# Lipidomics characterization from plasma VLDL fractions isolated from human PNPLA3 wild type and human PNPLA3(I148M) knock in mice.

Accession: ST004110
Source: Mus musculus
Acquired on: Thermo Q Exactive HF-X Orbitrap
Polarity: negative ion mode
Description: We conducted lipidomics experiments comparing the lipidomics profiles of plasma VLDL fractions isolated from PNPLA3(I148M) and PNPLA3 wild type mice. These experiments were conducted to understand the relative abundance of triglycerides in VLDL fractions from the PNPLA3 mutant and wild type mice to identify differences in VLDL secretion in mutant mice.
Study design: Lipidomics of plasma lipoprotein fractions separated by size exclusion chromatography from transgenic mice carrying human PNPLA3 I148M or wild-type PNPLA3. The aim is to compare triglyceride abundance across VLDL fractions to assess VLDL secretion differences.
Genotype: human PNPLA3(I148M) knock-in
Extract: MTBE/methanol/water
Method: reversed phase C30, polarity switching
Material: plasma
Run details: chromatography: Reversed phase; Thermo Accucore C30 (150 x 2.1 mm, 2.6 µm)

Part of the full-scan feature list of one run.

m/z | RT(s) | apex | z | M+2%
367.135 | 422 | 6.4e4 | - | -
353.955 | 422 | 5.4e4 | - | -
248.826 | 423 | 8.3e4 | - | -
838.949 | 423 | 6.1e4 | - | -
434.981 | 423 | 5.1e4 | - | -
586.838 | 424 | 1.4e5 | - | -
224.974 | 424 | 1.3e5 | - | -
359.108 | 424 | 1.0e5 | - | -
508.870 | 424 | 6.2e4 | - | -
392.820 | 424 | 5.9e4 | - | -
688.788 | 424 | 1.3e5 | - | -
585.910 | 424 | 8.1e4 | - | -
587.907 | 425 | 7.8e4 | - | -
287.069 | 425 | 5.0e4 | - | -
212.882 | 426 | 1.9e5 | - | -
619.870 | 426 | 8.4e4 | - | -
508.893 | 427 | 1.1e5 | - | -
548.949 | 427 | 1.1e5 | - | -
480.961 | 427 | 7.5e4 | - | -
357.905 | 427 | 6.4e4 | - | -
536.864 | 428 | 1.7e5 | - | -
500.907 | 428 | 1.3e5 | - | -
621.868 | 428 | 9.2e4 | - | -
571.894 | 428 | 8.1e4 | - | -
794.634 | 428 | 6.8e4 | - | -
372.128 | 428 | 6.0e4 | - | -
237.076 | 428 | 5.9e4 | - | -
224.978 | 429 | 1.3e5 | - | -
343.124 | 429 | 7.6e4 | - | -
640.810 | 430 | 1.5e5 | - | -
540.924 | 430 | 1.1e5 | - | -
242.177 | 430 | 7.9e4 | - | -
626.856 | 430 | 5.5e4 | - | -
540.858 | 431 | 1.9e5 | - | -
371.876 | 431 | 8.9e4 | - | -
624.859 | 432 | 1.7e5 | - | -
814.603 | 432 | 1.7e5 | - | -
466.945 | 432 | 1.1e5 | - | -
727.650 | 432 | 7.2e4 | - | -
353.955 | 432 | 8.1e4 | - | -
610.843 | 433 | 1.4e5 | - | -
636.878 | 433 | 9.6e4 | - | -
249.964 | 433 | 9.3e4 | - | -
650.832 | 433 | 5.8e4 | - | -
229.008 | 434 | 5.5e4 | - | -
844.950 | 435 | 7.0e4 | - | -
540.834 | 435 | 5.9e4 | - | -
660.817 | 436 | 7.2e4 | - | -
347.876 | 437 | 6.2e4 | - | -
236.106 | 437 | 5.3e4 | - | -
552.943 | 438 | 1.5e5 | - | -
556.871 | 438 | 1.1e5 | - | -
458.895 | 438 | 1.1e5 | - | -
548.883 | 438 | 9.2e4 | - | -
632.883 | 438 | 8.9e4 | - | -
607.853 | 438 | 7.4e4 | - | -
244.114 | 438 | 7.2e4 | - | -
575.889 | 438 | 6.8e4 | - | -
376.068 | 439 | 7.7e4 | - | -
666.845 | 439 | 7.3e4 | - | -
838.949 | 439 | 7.0e4 | - | -
349.874 | 439 | 5.1e4 | - | -
550.881 | 439 | 2.1e5 | - | -
616.871 | 439 | 1.4e5 | - | -
250.160 | 439 | 9.6e4 | - | -
623.865 | 439 | 9.4e4 | - | -
486.952 | 439 | 9.3e4 | - | -
670.839 | 439 | 8.6e4 | - | -
249.963 | 439 | 7.4e4 | - | -
748.621 | 439 | 6.8e4 | - | -
743.596 | 440 | 1.3e5 | - | -
762.603 | 440 | 1.2e5 | - | -
602.854 | 440 | 1.2e5 | - | -
584.841 | 440 | 9.3e4 | - | -
253.145 | 440 | 9.1e4 | - | -
688.787 | 440 | 9.0e4 | - | -
598.923 | 440 | 7.4e4 | - | -
737.582 | 440 | 6.1e4 | - | -
815.605 | 440 | 5.1e4 | - | -
582.910 | 441 | 1.5e5 | - | -
692.781 | 441 | 6.9e4 | - | -
219.098 | 441 | 6.7e4 | - | -
553.881 | 441 | 5.3e4 | - | -
574.819 | 441 | 5.3e4 | - | -
536.929 | 442 | 2.0e5 | - | -
619.871 | 442 | 7.3e4 | - | -
514.922 | 443 | 1.2e5 | - | -
251.092 | 443 | 1.1e5 | - | -
325.184 | 443 | 7.3e4 | - | -
393.944 | 443 | 7.1e4 | - | -
439.889 | 443 | 5.5e4 | - | -
715.614 | 443 | 5.2e4 | - | -
287.070 | 443 | 5.1e4 | - | -
249.010 | 444 | 1.6e5 | - | -
460.892 | 445 | 7.8e4 | - | -
644.805 | 446 | 9.1e4 | - | -
727.649 | 446 | 6.6e4 | - | -
609.850 | 446 | 5.5e4 | - | -
470.913 | 447 | 6.2e4 | - | -
285.909 | 447 | 5.6e4 | - | -
